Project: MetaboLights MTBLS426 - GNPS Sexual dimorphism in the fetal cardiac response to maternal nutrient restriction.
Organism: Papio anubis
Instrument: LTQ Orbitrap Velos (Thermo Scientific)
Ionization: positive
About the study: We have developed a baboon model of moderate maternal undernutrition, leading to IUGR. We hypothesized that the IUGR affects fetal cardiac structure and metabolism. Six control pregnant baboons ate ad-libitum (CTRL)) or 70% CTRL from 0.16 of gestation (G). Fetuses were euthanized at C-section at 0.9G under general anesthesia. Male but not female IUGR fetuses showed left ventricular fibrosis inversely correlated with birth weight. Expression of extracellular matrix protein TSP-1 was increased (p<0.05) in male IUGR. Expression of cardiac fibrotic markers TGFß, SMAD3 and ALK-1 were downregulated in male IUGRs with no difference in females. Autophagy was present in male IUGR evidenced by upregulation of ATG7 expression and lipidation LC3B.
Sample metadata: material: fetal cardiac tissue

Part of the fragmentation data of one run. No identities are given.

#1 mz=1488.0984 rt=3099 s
(1429.1416,5), (965.7327,5), (889.5905,4), (796.6862,13), (782.6633,100), (744.6535,3), (720.6511,10), (707.3293,2), (706.6133,73).

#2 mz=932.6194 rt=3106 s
(924.9662,13), (915.8552,16), (914.8384,54), (913.9130,10), (897.8474,8), (874.8035,100), (872.9211,19), (856.6285,6), (815.7767,36), (804.9804,5), (796.7775,19), (782.2122,13), (765.4979,6), (750.5091,19), (709.7900,7), (690.6392,12), (655.7052,7), (652.5205,10), (648.3834,8), (630.6639,7), (629.8234,14), (628.7046,9), (627.5019,15), (626.0355,11), (606.3642,9), (599.9430,17), (597.1191,13), (590.7933,8), (572.5049,8), (506.3846,10), (501.3705,10), (388.1119,7), (322.1199,7), (309.0232,11), (304.1284,8), (265.1213,8).

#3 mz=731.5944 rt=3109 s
(713.7783,16), (186.0647,12), (185.0742,27), (184.0635,100).

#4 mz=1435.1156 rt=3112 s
(912.8887,2), (889.6986,100), (888.0414,2), (743.7219,4), (730.7382,3), (729.7375,65), (728.8584,4), (720.6913,9), (711.7844,3), (706.6866,74), (706.0174,4), (704.7375,2).

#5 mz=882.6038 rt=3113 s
(865.5701,3), (864.7683,12), (861.9492,4), (850.8987,3), (823.7552,3), (822.6756,14), (796.7617,3), (795.7731,23), (784.6783,2), (765.8096,22), (764.6990,4), (737.9867,2), (721.3648,3), (709.8326,3), (697.7158,8), (627.6619,13), (626.4308,3), (605.7548,2), (601.6865,5), (598.4774,2), (596.4651,7), (578.5251,3), (573.6343,5), (569.5300,2), (568.7780,3), (539.3116,3), (526.4116,4), (525.5869,3), (524.5623,3), (512.6525,4), (502.3833,3), (500.5743,5), (426.3256,2), (211.1613,3), (184.9126,3), (184.0115,100).

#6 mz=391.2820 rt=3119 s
(382.9307,7), (373.3312,4), (279.1567,82), (261.0479,12), (195.1763,2), (166.9647,22), (148.9654,100), (113.0602,25), (71.0552,12).

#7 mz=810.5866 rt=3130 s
(186.0773,11), (185.0766,22), (184.0730,100), (124.9997,3).

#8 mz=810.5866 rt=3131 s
(186.0284,12), (185.0278,26), (184.0610,100).

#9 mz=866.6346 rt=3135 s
(848.7958,11), (834.7797,11), (808.7459,42), (807.9058,12), (806.7143,11), (804.7256,2), (735.7594,12), (734.7689,3), (681.7386,100), (680.7916,12), (679.7703,9), (655.7468,31), (653.7877,4), (606.7411,4), (586.6537,3), (570.5445,4), (568.5021,16), (550.5776,2), (544.5385,3), (526.4622,2), (504.4048,2), (503.4097,2), (502.5917,3), (184.1042,4).

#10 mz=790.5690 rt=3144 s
(732.6815,10), (649.6279,41), (605.6958,6), (526.4551,11), (504.4426,3), (184.0181,100).

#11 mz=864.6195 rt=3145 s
(806.6848,21), (805.7267,4), (804.7036,12), (733.6479,41), (732.6269,9), (679.6926,100), (651.6197,8), (608.4185,3), (526.4351,7), (502.4717,2), (478.4860,2), (184.0190,3).

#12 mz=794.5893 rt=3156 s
(762.6988,25), (751.7009,6), (653.7318,3), (528.5341,4), (527.4962,16), (526.4382,31), (514.4083,2), (478.4778,7), (186.1041,5), (185.0076,10), (184.0215,100).

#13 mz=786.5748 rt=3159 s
(645.4847,4), (187.0808,7), (186.0774,34), (185.0767,37), (184.0730,100), (164.0082,2), (127.0038,2), (124.9997,8), (120.9660,3).

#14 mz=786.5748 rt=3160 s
(743.5397,28), (727.6096,2), (663.6353,2), (645.5994,26), (186.9856,4), (185.9833,26), (184.9823,37), (183.9977,100).

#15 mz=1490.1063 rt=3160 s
(1431.1738,6), (941.7782,6), (915.7306,5), (783.6887,2), (772.7053,12), (758.6955,100), (746.6992,13), (732.6957,89).

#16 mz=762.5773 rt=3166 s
(187.0808,8), (186.0774,38), (185.0766,40), (184.0730,100), (127.0037,3), (124.9996,8).

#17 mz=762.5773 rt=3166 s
(703.6103,2), (186.9975,11), (185.9856,46), (184.9833,45), (184.0045,100).

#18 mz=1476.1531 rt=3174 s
(1417.2112,3), (942.7373,100), (941.7985,94), (941.1761,7), (900.8979,2), (773.7356,10), (772.7058,9), (759.6855,78), (758.6953,91), (732.7549,4), (731.7434,4), (718.6743,48), (717.6696,66), (699.7839,2).

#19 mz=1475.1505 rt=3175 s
(941.7700,100), (772.7388,11), (758.7071,88), (731.7578,3), (717.7574,56), (716.8620,2), (699.7213,2).

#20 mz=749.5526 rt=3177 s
(731.6931,22), (621.1754,4), (608.6648,8), (502.4543,6), (389.3570,32), (388.3616,62), (363.3322,6), (362.3275,16), (361.4185,10), (185.1425,4), (184.0297,100).

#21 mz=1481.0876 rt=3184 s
(1422.2959,11), (1421.2336,4), (944.8430,4), (943.9254,5), (942.8478,8), (906.7943,5), (905.9341,8), (904.8406,5), (903.9213,2), (882.7821,4), (775.8329,3), (774.8325,12), (773.8250,14), (772.8075,4), (761.6874,43), (760.7462,98), (759.7148,93), (758.7327,45), (737.7310,4), (736.7800,14), (735.7343,13), (734.7636,6), (723.7266,28), (722.7110,86), (721.7159,100), (720.7168,36).

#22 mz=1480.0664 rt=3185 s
(1421.3383,11), (1420.2446,3), (943.8892,3), (942.8802,6), (941.8895,4), (904.8456,5), (903.8690,3), (774.8369,7), (773.7787,15), (772.8000,7), (760.7431,45), (759.7054,100), (758.7002,68), (736.7557,6), (735.7605,10), (734.7836,7), (722.7764,38), (721.6943,93), (720.6926,67), (719.7229,2).

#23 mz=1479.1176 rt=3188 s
(1420.2859,8), (942.7587,5), (941.8090,5), (904.8177,4), (903.8792,4), (773.7355,11), (772.8242,10), (759.7092,85), (758.6976,100), (735.6965,12), (734.7290,12), (721.6837,74), (720.6780,94).

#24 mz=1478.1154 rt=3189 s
(1419.1788,6), (941.7130,6), (903.7616,5), (772.6931,15), (758.6741,100), (734.6934,13), (720.6586,92).

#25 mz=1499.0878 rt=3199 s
(1440.3505,10), (1439.6029,5), (992.9104,13), (991.8458,6), (965.8807,5), (942.8557,7), (941.9590,8), (924.7372,3), (923.7396,3), (874.7550,4), (823.7701,14), (822.6769,6), (809.7623,100), (808.7596,92), (784.1353,2), (782.7253,11), (778.8065,3), (773.8179,10), (772.7977,15), (766.9508,4), (759.7162,80), (758.7017,100), (755.7399,9), (754.7883,15), (741.7302,88), (740.7067,84), (733.8331,3), (732.7645,5), (720.6620,2), (717.8362,7), (705.7787,9), (704.7065,13), (691.7247,52), (690.7534,63), (450.3660,3).

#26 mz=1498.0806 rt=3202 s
(1439.3503,3), (991.8480,5), (932.5763,2), (873.9875,6), (822.8989,6), (808.7583,100), (784.8604,4), (772.6589,6), (758.7653,54), (757.7616,2), (754.7248,6), (740.7745,67), (720.6055,4), (704.6635,7), (690.6081,79).

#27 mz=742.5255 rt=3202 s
(742.5232,3), (683.4573,5), (601.5094,74), (600.5042,7), (599.5062,5), (559.4697,6), (537.4837,5), (331.2856,2), (315.2803,9), (314.2770,20), (313.2731,16), (203.1792,3), (186.0767,2), (185.0759,5), (184.0729,100), (146.9814,11), (124.9997,2), (95.0847,3).

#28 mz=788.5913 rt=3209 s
(187.0810,6), (186.0775,35), (185.0768,37), (184.0731,100), (124.9997,4).

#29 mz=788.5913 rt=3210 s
(186.9953,5), (185.9887,26), (185.0032,36), (184.0067,100).

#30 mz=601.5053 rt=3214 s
(368.3925,3), (315.2819,46), (314.2876,100), (313.3065,64), (271.2269,2), (270.1819,5), (269.2271,4), (204.2051,3), (203.1222,3).

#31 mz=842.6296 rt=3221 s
(784.7400,10), (782.6733,3), (657.7121,100), (656.7399,15), (655.6721,11), (183.9941,10).

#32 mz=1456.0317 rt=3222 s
(740.5981,99), (739.0449,3), (716.6195,60), (599.6343,100), (575.6317,92), (313.3041,7).

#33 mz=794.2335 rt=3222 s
(186.0774,14), (185.0767,24), (184.0731,100), (124.9997,2).

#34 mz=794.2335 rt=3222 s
(761.8301,9), (653.6817,14), (652.6566,67), (651.6973,12), (650.7809,10), (608.6826,37), (607.7607,9), (606.7156,13), (553.4386,4), (552.4913,4), (551.5758,2), (523.5093,12), (522.4757,10), (186.0270,12), (185.0283,22), (184.0025,100).

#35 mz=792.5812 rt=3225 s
(651.6254,11), (650.6602,14), (607.6941,3), (552.4297,2), (551.4287,11), (550.4413,5), (186.0043,2), (184.9919,16), (184.0606,100).

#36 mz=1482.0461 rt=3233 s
(1424.4897,9), (1342.2805,7), (1084.9498,3), (976.9646,4), (908.8403,52), (906.8248,4), (905.8087,6), (882.6843,55), (807.9934,3), (805.9830,3), (792.8135,17), (791.6409,18), (790.7006,13), (767.7051,58), (766.5808,50), (762.8520,6), (761.7837,6), (750.3453,3), (721.7112,5), (717.7794,16), (716.5667,62), (707.7136,3), (706.8338,10), (693.7379,5), (692.8381,13), (691.7694,4), (627.3705,5), (626.6335,100), (625.6901,76), (602.7439,5), (576.6944,30), (575.6215,75), (340.2943,6), (308.1690,8).

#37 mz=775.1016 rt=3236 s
(757.8622,4), (756.7307,19), (716.7549,5), (715.7149,3), (634.8582,3), (633.7368,12), (510.4414,2), (391.3782,3), (390.3736,32), (389.4272,9), (388.3739,100), (387.3859,38), (385.4266,2), (290.3610,2), (184.0515,39).

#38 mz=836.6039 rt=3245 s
(651.6620,20), (186.0166,6), (184.9976,21), (184.0278,100).

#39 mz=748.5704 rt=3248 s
(730.7292,4), (624.6852,12), (623.6583,4), (390.4080,6), (388.2966,6), (364.3238,3), (186.0150,7), (185.0106,24), (184.0065,100).

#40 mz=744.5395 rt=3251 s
(603.6812,100), (602.6804,13), (601.6588,9), (184.0295,21).
